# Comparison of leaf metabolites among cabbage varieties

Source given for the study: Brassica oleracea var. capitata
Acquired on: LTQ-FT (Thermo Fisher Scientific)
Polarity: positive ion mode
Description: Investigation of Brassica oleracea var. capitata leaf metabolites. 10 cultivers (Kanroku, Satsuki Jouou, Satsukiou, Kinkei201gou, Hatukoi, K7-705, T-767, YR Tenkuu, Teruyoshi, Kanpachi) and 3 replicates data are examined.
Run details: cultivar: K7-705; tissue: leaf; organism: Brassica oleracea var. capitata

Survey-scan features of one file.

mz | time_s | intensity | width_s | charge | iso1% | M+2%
379.048 | 2760 | 6.8e3 | 42 | - | - | -
702.537 | 2760 | 6.0e3 | 20 | - | - | -
818.915 | 2762 | 1.8e4 | 26 | - | - | -
545.943 | 2762 | 1.5e4 | 22 | - | - | -
249.206 | 2762 | 1.4e4 | 40 | - | - | -
598.491 | 2764 | 1.5e4 | 64 | - | - | -
1139.576 | 2764 | 1.0e4 | 30 | - | - | -
702.474 | 2764 | 9.2e3 | 38 | - | - | -
198.185 | 2764 | 8.9e3 | 12 | - | - | -
711.528 | 2764 | 7.2e3 | 24 | - | - | -
327.271 | 2766 | 2.5e4 | 32 | - | - | -
1102.635 | 2766 | 1.1e4 | 76 | - | - | -
391.284 | 2766 | 7.8e3 | 18 | - | - | -
1119.797 | 2766 | 7.0e3 | 14 | - | - | -
469.354 | 2768 | 3.1e4 | 188 | - | - | -
712.488 | 2768 | 1.3e4 | 42 | - | - | -
612.208 | 2768 | 9.1e3 | 24 | - | - | -
713.478 | 2768 | 9.0e3 | 12 | - | - | -
253.086 | 2768 | 7.8e3 | 18 | - | - | -
825.547 | 2770 | 1.3e4 | 14 | - | - | -
685.466 | 2770 | 1.0e4 | 20 | - | - | -
804.577 | 2770 | 8.8e3 | 18 | - | - | -
710.451 | 2770 | 8.6e3 | 110 | - | - | -
641.271 | 2770 | 8.1e3 | 16 | - | - | -
309.997 | 2772 | 2.5e4 | 14 | - | - | -
1065.638 | 2772 | 8.9e3 | 16 | - | - | -
853.495 | 2774 | 1.5e4 | 22 | - | - | -
827.564 | 2774 | 1.2e4 | 22 | - | - | -
378.018 | 2776 | 1.6e4 | 18 | - | - | -
596.475 | 2776 | 1.3e4 | 14 | - | - | -
1060.512 | 2776 | 1.1e4 | 36 | - | - | -
803.563 | 2776 | 9.6e3 | 30 | - | - | -
731.542 | 2778 | 1.7e4 | 120 | - | - | -
700.500 | 2778 | 1.4e4 | 110 | - | - | -
540.930 | 2778 | 9.7e3 | 22 | - | - | -
726.538 | 2778 | 8.7e3 | 22 | - | - | -
1120.657 | 2778 | 8.1e3 | 46 | - | - | -
239.212 | 2778 | 6.7e3 | 16 | - | - | -
745.468 | 2778 | 6.6e3 | 16 | - | - | -
382.029 | 2780 | 3.4e4 | 14 | - | - | -
609.269 | 2780 | 1.6e4 | 46 | - | - | -
835.518 | 2780 | 6.2e3 | 34 | - | - | -
327.271 | 2782 | 3.3e4 | 36 | - | - | -
266.232 | 2782 | 2.7e4 | 40 | - | - | -
1101.633 | 2782 | 1.8e4 | 208 | - | - | -
1019.751 | 2782 | 1.1e4 | 40 | - | - | -
712.468 | 2782 | 8.5e3 | 64 | - | - | -
376.021 | 2784 | 1.9e4 | 18 | - | - | -
345.282 | 2784 | 1.4e4 | 40 | - | - | -
378.018 | 2784 | 1.4e4 | 12 | - | - | -
672.468 | 2784 | 1.2e4 | 28 | - | - | -
1123.717 | 2786 | 3.2e4 | 20 | - | - | -
1320.773 | 2786 | 1.5e4 | 70 | - | - | -
756.515 | 2786 | 8.5e3 | 22 | - | - | -
1125.613 | 2788 | 1.2e4 | 54 | - | - | -
835.488 | 2788 | 9.7e3 | 16 | - | - | -
497.111 | 2788 | 9.0e3 | 24 | - | - | -
694.453 | 2790 | 1.5e4 | 16 | - | - | -
575.503 | 2792 | 4.0e4 | 403 | - | - | -
249.206 | 2792 | 1.7e4 | 20 | - | - | -
377.047 | 2792 | 1.2e4 | 12 | - | - | -
1394.955 | 2792 | 8.3e3 | 18 | - | - | -
541.281 | 2794 | 3.2e4 | 14 | - | - | -
540.594 | 2794 | 7.5e3 | 34 | - | - | -
377.050 | 2796 | 7.9e3 | 12 | - | - | -
338.342 | 2798 | 2.1e4 | 62 | - | - | -
325.321 | 2798 | 1.9e4 | 18 | - | - | -
683.465 | 2798 | 1.1e4 | 114 | - | - | -
284.294 | 2800 | 2.6e4 | 8 | - | - | -
223.609 | 2800 | 1.1e4 | 46 | - | - | -
709.455 | 2800 | 1.1e4 | 16 | - | - | -
727.455 | 2800 | 9.1e3 | 38 | - | - | -
707.408 | 2800 | 6.2e3 | 12 | - | - | -
1105.669 | 2802 | 1.4e4 | 90 | - | - | -
834.540 | 2802 | 1.3e4 | 56 | - | - | -
742.538 | 2802 | 1.1e4 | 40 | - | - | -
1147.758 | 2802 | 1.1e4 | 36 | - | - | -
382.029 | 2804 | 2.8e4 | 26 | - | - | -
391.284 | 2804 | 8.5e3 | 16 | - | - | -
811.442 | 2804 | 8.2e3 | 16 | - | - | -
325.321 | 2806 | 1.9e4 | 16 | - | - | -
376.021 | 2806 | 1.4e4 | 12 | - | - | -
852.561 | 2806 | 9.3e3 | 38 | - | - | -
713.479 | 2806 | 7.8e3 | 28 | - | - | -
724.509 | 2806 | 7.1e3 | 48 | - | - | -
555.175 | 2808 | 1.9e4 | 30 | - | - | -
378.018 | 2808 | 1.5e4 | 10 | - | - | -
703.456 | 2810 | 6.7e3 | 22 | - | - | -
309.997 | 2812 | 3.2e4 | 66 | - | - | -
1101.614 | 2812 | 1.9e4 | 34 | - | - | -
1115.849 | 2812 | 1.1e4 | 46 | - | - | -
725.475 | 2812 | 9.9e3 | 42 | - | - | -
762.529 | 2812 | 9.1e3 | 12 | - | - | -
725.512 | 2812 | 8.7e3 | 20 | - | - | -
381.027 | 2812 | 8.1e3 | 46 | - | - | -
745.467 | 2812 | 7.7e3 | 18 | - | - | -
381.035 | 2814 | 4.0e4 | 20 | - | - | -
327.271 | 2814 | 2.8e4 | 74 | - | - | -
647.392 | 2814 | 1.4e4 | 80 | - | - | -
689.503 | 2814 | 1.4e4 | 46 | - | - | -
576.507 | 2814 | 1.4e4 | 98 | - | - | -
480.157 | 2814 | 1.2e4 | 32 | - | - | -
1123.719 | 2816 | 4.1e4 | 14 | - | - | -
376.021 | 2816 | 1.7e4 | 12 | - | - | -
687.512 | 2816 | 1.1e4 | 22 | - | - | -
810.939 | 2816 | 8.2e3 | 32 | - | - | -
266.232 | 2818 | 2.7e4 | 28 | - | - | -
811.920 | 2818 | 2.1e4 | 22 | - | - | -
540.595 | 2818 | 7.1e3 | 44 | - | - | -
381.035 | 2822 | 4.6e4 | 20 | - | - | -
382.029 | 2822 | 3.5e4 | 40 | - | - | -
308.000 | 2822 | 3.4e4 | 22 | - | - | -
1136.834 | 2822 | 1.5e4 | 10 | - | - | -
1102.636 | 2822 | 1.3e4 | 56 | - | - | -
828.577 | 2822 | 1.2e4 | 32 | - | - | -
600.506 | 2822 | 1.2e4 | 40 | - | - | -
1118.796 | 2822 | 8.5e3 | 26 | - | - | -
1124.534 | 2822 | 6.7e3 | 12 | - | - | -
811.402 | 2824 | 1.5e4 | 122 | - | - | -
641.271 | 2824 | 1.3e4 | 48 | - | - | -
702.476 | 2824 | 1.1e4 | 64 | - | - | -
704.490 | 2824 | 8.6e3 | 38 | - | - | -
1371.966 | 2824 | 8.4e3 | 20 | - | - | -
249.206 | 2826 | 1.6e4 | 16 | - | - | -
1139.575 | 2826 | 1.2e4 | 50 | - | - | -
731.461 | 2828 | 1.3e4 | 18 | - | - | -
818.915 | 2828 | 1.2e4 | 40 | - | - | -
701.439 | 2828 | 1.1e4 | 36 | - | - | -
198.185 | 2828 | 7.1e3 | 16 | - | - | -
707.449 | 2830 | 8.0e3 | 14 | - | - | -
1119.797 | 2830 | 6.5e3 | 16 | - | - | -
391.285 | 2830 | 6.3e3 | 16 | - | - | -
714.489 | 2832 | 6.8e3 | 14 | - | - | -
266.232 | 2834 | 2.1e4 | 22 | - | - | -
711.483 | 2834 | 1.6e4 | 50 | - | - | -
712.488 | 2834 | 1.4e4 | 18 | - | - | -
1142.659 | 2834 | 1.2e4 | 24 | - | - | -
1061.515 | 2834 | 1.0e4 | 18 | - | - | -
727.488 | 2834 | 6.8e3 | 18 | - | - | -
610.307 | 2834 | 6.3e3 | 16 | - | - | -
601.519 | 2836 | 1.4e4 | 62 | - | - | -
1102.772 | 2836 | 9.8e3 | 32 | - | - | -
725.470 | 2836 | 9.5e3 | 50 | - | - | -
628.172 | 2836 | 6.5e3 | 18 | - | - | -
725.514 | 2836 | 6.3e3 | 12 | - | - | -
1123.716 | 2838 | 3.4e4 | 34 | - | - | -
376.021 | 2838 | 2.3e4 | 50 | - | - | -
630.192 | 2838 | 9.3e3 | 24 | - | - | -
810.455 | 2838 | 9.0e3 | 20 | - | - | -
641.382 | 2838 | 6.1e3 | 20 | - | - | -
760.595 | 2840 | 1.1e4 | 10 | - | - | -
756.539 | 2840 | 9.7e3 | 46 | - | - | -
519.138 | 2840 | 9.5e3 | 8 | - | - | -
686.499 | 2840 | 7.3e3 | 20 | - | - | -
1062.508 | 2842 | 1.5e4 | 10 | - | - | -
711.513 | 2842 | 1.2e4 | 16 | - | - | -
782.571 | 2842 | 9.7e3 | 16 | - | - | -
311.995 | 2842 | 9.2e3 | 46 | - | - | -
756.519 | 2842 | 8.9e3 | 40 | - | - | -
713.478 | 2842 | 7.1e3 | 24 | - | - | -
345.282 | 2844 | 1.7e4 | 24 | - | - | -
709.496 | 2844 | 1.7e4 | 16 | - | - | -
378.018 | 2844 | 1.4e4 | 28 | - | - | -
1393.957 | 2844 | 1.4e4 | 24 | - | - | -
1120.659 | 2844 | 9.3e3 | 56 | - | - | -
540.623 | 2846 | 8.9e3 | 52 | - | - | -
376.051 | 2846 | 8.6e3 | 86 | - | - | -
223.611 | 2848 | 9.0e3 | 20 | - | - | -
728.509 | 2848 | 8.7e3 | 40 | - | - | -
726.474 | 2848 | 8.5e3 | 104 | - | - | -
1117.866 | 2848 | 8.5e3 | 10 | - | - | -
235.187 | 2848 | 7.8e3 | 28 | - | - | -
810.436 | 2850 | 1.2e4 | 106 | 2 | 71 | -
1321.784 | 2850 | 1.0e4 | 24 | - | - | -
597.487 | 2852 | 3.4e4 | 453 | - | - | -
803.564 | 2852 | 1.6e4 | 18 | - | - | -
539.626 | 2852 | 1.5e4 | 26 | - | - | -
1118.793 | 2852 | 1.0e4 | 22 | - | - | -
705.494 | 2852 | 7.0e3 | 18 | - | - | -
728.486 | 2852 | 6.0e3 | 18 | - | - | -
310.310 | 2856 | 2.9e4 | 32 | - | - | -
757.558 | 2856 | 2.7e4 | 88 | - | - | -
716.525 | 2856 | 2.5e4 | 40 | - | - | -
1140.862 | 2856 | 1.2e4 | 28 | - | - | -
1116.861 | 2856 | 1.1e4 | 16 | - | - | -
726.525 | 2856 | 8.0e3 | 20 | - | - | -
1124.722 | 2858 | 3.3e4 | 88 | - | - | -
377.038 | 2858 | 2.0e4 | 40 | - | - | -
1136.832 | 2858 | 1.0e4 | 22 | - | - | -
610.306 | 2858 | 8.3e3 | 30 | - | - | -
1140.576 | 2858 | 7.6e3 | 28 | - | - | -
239.212 | 2858 | 6.6e3 | 32 | - | - | -
308.001 | 2860 | 2.9e4 | 36 | - | - | -
345.282 | 2860 | 1.9e4 | 44 | - | - | -
249.206 | 2860 | 1.5e4 | 50 | - | - | -
1125.618 | 2860 | 1.1e4 | 32 | - | - | -
480.157 | 2860 | 8.9e3 | 32 | - | - | -
998.770 | 2864 | 1.6e4 | 28 | - | - | -
235.186 | 2864 | 1.3e4 | 108 | - | - | -
1121.640 | 2864 | 9.8e3 | 42 | - | - | -
1061.516 | 2864 | 9.4e3 | 22 | - | - | -
710.470 | 2864 | 8.5e3 | 52 | - | - | -
1115.847 | 2866 | 1.2e4 | 16 | - | - | -
713.483 | 2866 | 8.2e3 | 18 | - | - | -
308.000 | 2868 | 4.2e4 | 8 | - | - | -
698.447 | 2868 | 1.6e4 | 18 | - | - | -
497.112 | 2868 | 9.3e3 | 16 | - | - | -
731.462 | 2868 | 9.1e3 | 26 | - | - | -
379.047 | 2868 | 8.0e3 | 14 | - | - | -
382.029 | 2870 | 3.3e4 | 60 | - | - | -
1296.776 | 2870 | 1.2e4 | 68 | - | - | -
702.536 | 2870 | 7.8e3 | 30 | - | - | -
686.470 | 2870 | 6.7e3 | 16 | - | - | -
376.021 | 2872 | 1.7e4 | 10 | - | - | -
556.173 | 2872 | 1.7e4 | 106 | - | - | -
663.410 | 2872 | 1.5e4 | 14 | - | - | -
826.560 | 2874 | 2.4e4 | 260 | - | - | -
709.467 | 2874 | 2.1e4 | 16 | - | - | -
561.818 | 2874 | 1.7e4 | 14 | - | - | -
711.483 | 2874 | 1.7e4 | 76 | - | - | -
1125.601 | 2874 | 1.4e4 | 14 | - | - | -
702.475 | 2874 | 1.2e4 | 74 | - | - | -
1124.539 | 2874 | 7.8e3 | 20 | - | - | -
236.182 | 2876 | 3.5e4 | 40 | - | - | -
717.543 | 2876 | 1.2e4 | 26 | - | - | -
686.499 | 2876 | 1.1e4 | 30 | - | - | -
608.267 | 2876 | 1.0e4 | 18 | - | - | -
1062.506 | 2876 | 1.0e4 | 26 | - | - | -
712.466 | 2876 | 9.9e3 | 40 | - | - | -
1124.722 | 2878 | 2.6e4 | 20 | 1 | 39 | 23
353.268 | 2878 | 2.6e4 | 12 | - | - | -
537.149 | 2878 | 1.6e4 | 132 | - | - | -
1116.860 | 2878 | 9.6e3 | 14 | - | - | -
724.463 | 2878 | 8.2e3 | 24 | - | - | -
1123.533 | 2880 | 1.3e4 | 142 | - | - | -
708.438 | 2880 | 8.5e3 | 24 | - | - | -
540.595 | 2880 | 8.3e3 | 28 | - | - | -
640.286 | 2882 | 1.3e4 | 12 | - | - | -
708.453 | 2882 | 1.0e4 | 18 | - | - | -
1140.577 | 2882 | 8.9e3 | 14 | - | - | -
1147.755 | 2882 | 8.7e3 | 22 | - | - | -
810.957 | 2882 | 7.9e3 | 16 | - | - | -
716.553 | 2884 | 2.9e4 | 38 | 1 | 44 | -
1101.614 | 2884 | 1.8e4 | 114 | - | - | -
718.539 | 2884 | 1.2e4 | 22 | - | - | -
710.450 | 2886 | 1.2e4 | 28 | - | - | -
1140.697 | 2886 | 7.2e3 | 16 | - | - | -
717.535 | 2890 | 1.7e4 | 56 | - | - | -
1102.615 | 2890 | 1.2e4 | 80 | - | - | -
1125.610 | 2890 | 1.1e4 | 22 | - | - | -
223.612 | 2890 | 1.1e4 | 18 | - | - | -
601.519 | 2890 | 8.5e3 | 12 | - | - | -
327.271 | 2892 | 2.5e4 | 36 | - | - | -
266.232 | 2892 | 2.2e4 | 30 | - | - | -
235.186 | 2892 | 1.2e4 | 26 | - | - | -
1024.784 | 2892 | 1.0e4 | 12 | - | - | -
716.584 | 2894 | 2.4e4 | 22 | - | - | -
378.018 | 2894 | 1.7e4 | 48 | - | - | -
1118.764 | 2894 | 1.2e4 | 26 | 1 | 79 | -
707.444 | 2894 | 1.1e4 | 12 | - | - | -
716.508 | 2894 | 9.9e3 | 40 | - | - | -
707.407 | 2894 | 7.1e3 | 14 | - | - | -
379.047 | 2894 | 6.6e3 | 44 | - | - | -
376.022 | 2896 | 1.8e4 | 30 | - | - | -
714.505 | 2896 | 1.0e4 | 32 | - | - | -
685.507 | 2896 | 9.3e3 | 18 | - | - | -
1137.835 | 2896 | 8.5e3 | 12 | - | - | -
673.480 | 2896 | 7.3e3 | 18 | - | - | -
617.381 | 2896 | 6.7e3 | 20 | - | - | -
249.206 | 2898 | 1.7e4 | 14 | - | - | -
309.997 | 2900 | 2.8e4 | 22 | - | - | -
541.281 | 2900 | 2.5e4 | 34 | - | - | -
540.915 | 2900 | 6.5e3 | 14 | - | - | -
1114.847 | 2902 | 1.9e4 | 16 | - | - | -
726.525 | 2902 | 6.8e3 | 34 | - | - | -
730.527 | 2904 | 1.2e4 | 22 | - | - | -
717.537 | 2904 | 8.8e3 | 10 | - | - | -
381.029 | 2904 | 8.2e3 | 20 | - | - | -
235.165 | 2904 | 6.6e3 | 34 | - | - | -
687.525 | 2904 | 6.2e3 | 20 | - | - | -
377.046 | 2906 | 1.1e4 | 22 | - | - | -
425.266 | 2908 | 1.5e4 | 26 | - | - | -
1085.694 | 2908 | 1.3e4 | 86 | - | - | -
1321.779 | 2908 | 1.1e4 | 26 | - | - | -
726.479 | 2908 | 6.5e3 | 30 | - | - | -
1084.517 | 2908 | 6.4e3 | 18 | - | - | -
596.475 | 2910 | 1.3e4 | 16 | - | - | -
598.491 | 2910 | 8.6e3 | 12 | - | - | -
610.307 | 2910 | 8.6e3 | 30 | - | - | -
708.443 | 2910 | 7.0e3 | 14 | - | - | -
266.232 | 2912 | 2.0e4 | 34 | - | - | -
700.500 | 2912 | 1.6e4 | 46 | - | - | -
825.547 | 2912 | 1.3e4 | 50 | - | - | -
311.995 | 2912 | 1.3e4 | 78 | - | - | -
1082.496 | 2912 | 9.5e3 | 32 | - | - | -
811.375 | 2912 | 9.5e3 | 62 | - | - | -
693.418 | 2912 | 8.8e3 | 22 | - | - | -
727.455 | 2912 | 8.6e3 | 8 | - | - | -
555.175 | 2914 | 1.7e4 | 78 | - | - | -
1101.768 | 2914 | 1.4e4 | 183 | 1 | 43 | -
689.503 | 2914 | 1.1e4 | 62 | - | - | -
1140.862 | 2914 | 9.3e3 | 26 | - | - | -
708.434 | 2914 | 7.9e3 | 20 | - | - | -
698.448 | 2917 | 1.7e4 | 22 | 1 | 61 | -
829.579 | 2917 | 9.4e3 | 36 | - | - | -
728.485 | 2917 | 7.8e3 | 22 | - | - | -
710.471 | 2917 | 7.5e3 | 20 | - | - | -
1083.626 | 2917 | 6.8e3 | 20 | - | - | -
1116.860 | 2919 | 1.4e4 | 22 | - | - | -
818.915 | 2919 | 1.1e4 | 16 | - | - | -
545.943 | 2919 | 1.1e4 | 12 | - | - | -
724.454 | 2919 | 9.2e3 | 38 | - | - | -
712.487 | 2919 | 9.2e3 | 30 | - | - | -
683.464 | 2919 | 8.8e3 | 36 | - | - | -
382.029 | 2921 | 3.5e4 | 30 | - | - | -
377.032 | 2921 | 2.0e4 | 69 | - | - | -
1495.717 | 2921 | 1.8e4 | 207 | - | - | -
663.409 | 2921 | 1.2e4 | 8 | - | - | -
1024.786 | 2921 | 1.1e4 | 46 | - | - | -
710.450 | 2921 | 9.2e3 | 18 | - | - | -
685.496 | 2923 | 9.8e3 | 83 | - | - | -
1139.732 | 2923 | 6.1e3 | 18 | - | - | -
309.997 | 2925 | 2.5e4 | 22 | - | - | -
630.191 | 2925 | 1.2e4 | 22 | - | - | -
601.425 | 2925 | 1.2e4 | 20 | - | - | -
1117.863 | 2925 | 1.0e4 | 34 | - | - | -
345.281 | 2927 | 1.9e4 | 8 | - | - | -
497.111 | 2927 | 9.0e3 | 18 | - | - | -
308.000 | 2929 | 3.1e4 | 12 | - | - | -
327.271 | 2929 | 2.4e4 | 22 | - | - | -
714.505 | 2929 | 1.3e4 | 10 | - | - | -
715.455 | 2929 | 9.7e3 | 10 | - | - | -
726.479 | 2929 | 6.4e3 | 22 | - | - | -
540.929 | 2929 | 6.3e3 | 14 | - | - | -
378.018 | 2930 | 1.2e4 | 8 | - | - | -
610.296 | 2930 | 1.1e4 | 18 | - | - | -
724.459 | 2930 | 7.5e3 | 12 | - | - | -
1023.784 | 2932 | 1.7e4 | 108 | - | - | -
345.282 | 2932 | 1.2e4 | 41 | - | - | -
1139.696 | 2932 | 1.1e4 | 38 | - | - | -
215.850 | 2932 | 1.1e4 | 35 | - | - | -
609.238 | 2934 | 1.2e4 | 14 | - | - | -
598.491 | 2934 | 1.0e4 | 26 | - | - | -
463.131 | 2936 | 1.7e4 | 8 | - | - | -
1022.769 | 2936 | 1.1e4 | 77 | - | - | -
623.287 | 2936 | 8.5e3 | 10 | - | - | -
709.511 | 2936 | 7.5e3 | 22 | - | - | -
469.354 | 2938 | 2.3e4 | 114 | - | - | -
377.047 | 2938 | 1.3e4 | 24 | - | - | -
1123.792 | 2938 | 8.5e3 | 20 | - | - | -
708.438 | 2938 | 7.1e3 | 12 | - | - | -
308.000 | 2940 | 3.5e4 | 48 | - | - | -
378.018 | 2940 | 1.7e4 | 18 | - | - | -
1014.791 | 2940 | 1.3e4 | 45 | - | - | -
731.463 | 2940 | 1.2e4 | 94 | - | - | -
810.437 | 2940 | 1.1e4 | 47 | - | - | -
1066.641 | 2940 | 8.7e3 | 18 | - | - | -
327.272 | 2942 | 2.0e4 | 20 | - | - | -
266.232 | 2942 | 2.0e4 | 61 | - | - | -
1125.615 | 2942 | 1.5e4 | 49 | - | - | -
1321.786 | 2942 | 9.5e3 | 26 | - | - | -
391.284 | 2942 | 9.1e3 | 50 | - | - | -
723.459 | 2942 | 7.7e3 | 18 | - | - | -
811.380 | 2942 | 7.1e3 | 24 | - | - | -
729.447 | 2942 | 6.6e3 | 12 | - | - | -
1140.583 | 2944 | 1.0e4 | 50 | - | - | -
745.502 | 2944 | 9.4e3 | 12 | - | - | -
1120.653 | 2944 | 8.8e3 | 8 | - | - | -
685.455 | 2946 | 1.1e4 | 14 | 1 | 57 | -
834.542 | 2946 | 8.6e3 | 16 | - | - | -
742.539 | 2948 | 9.4e3 | 16 | - | - | -
1139.576 | 2950 | 1.4e4 | 109 | - | - | -
1117.866 | 2950 | 1.3e4 | 14 | - | - | -
519.139 | 2950 | 8.9e3 | 20 | - | - | -
828.577 | 2952 | 2.0e4 | 46 | - | - | -
1296.775 | 2952 | 1.4e4 | 47 | - | - | -
1088.525 | 2952 | 9.1e3 | 14 | - | - | -
540.592 | 2952 | 9.0e3 | 14 | - | - | -
600.507 | 2952 | 7.5e3 | 21 | - | - | -
1084.491 | 2956 | 1.1e4 | 43 | - | - | -
1123.716 | 2958 | 4.3e4 | 16 | - | - | -
601.519 | 2958 | 1.4e4 | 76 | - | - | -
1141.866 | 2958 | 1.4e4 | 52 | - | - | -
1062.506 | 2958 | 1.1e4 | 37 | - | - | -
236.181 | 2958 | 8.2e3 | 15 | - | - | -
1102.772 | 2958 | 8.1e3 | 29 | - | - | -
379.047 | 2958 | 6.9e3 | 46 | - | - | -
269.814 | 2960 | 1.1e4 | 41 | - | - | -
1036.775 | 2960 | 9.4e3 | 31 | - | - | -
724.461 | 2960 | 8.8e3 | 23 | - | - | -
1219.780 | 2962 | 2.0e4 | 208 | - | - | -
377.046 | 2964 | 1.5e4 | 34 | - | - | -
811.402 | 2964 | 1.1e4 | 15 | - | - | -
598.491 | 2966 | 1.1e4 | 32 | - | - | -
1122.646 | 2966 | 9.1e3 | 27 | - | - | -
728.489 | 2966 | 7.2e3 | 27 | - | - | -
309.997 | 2967 | 2.6e4 | 65 | - | - | -
327.271 | 2967 | 1.7e4 | 27 | - | - | -
1142.657 | 2967 | 1.4e4 | 25 | - | - | -
865.587 | 2967 | 1.1e4 | 17 | - | - | -
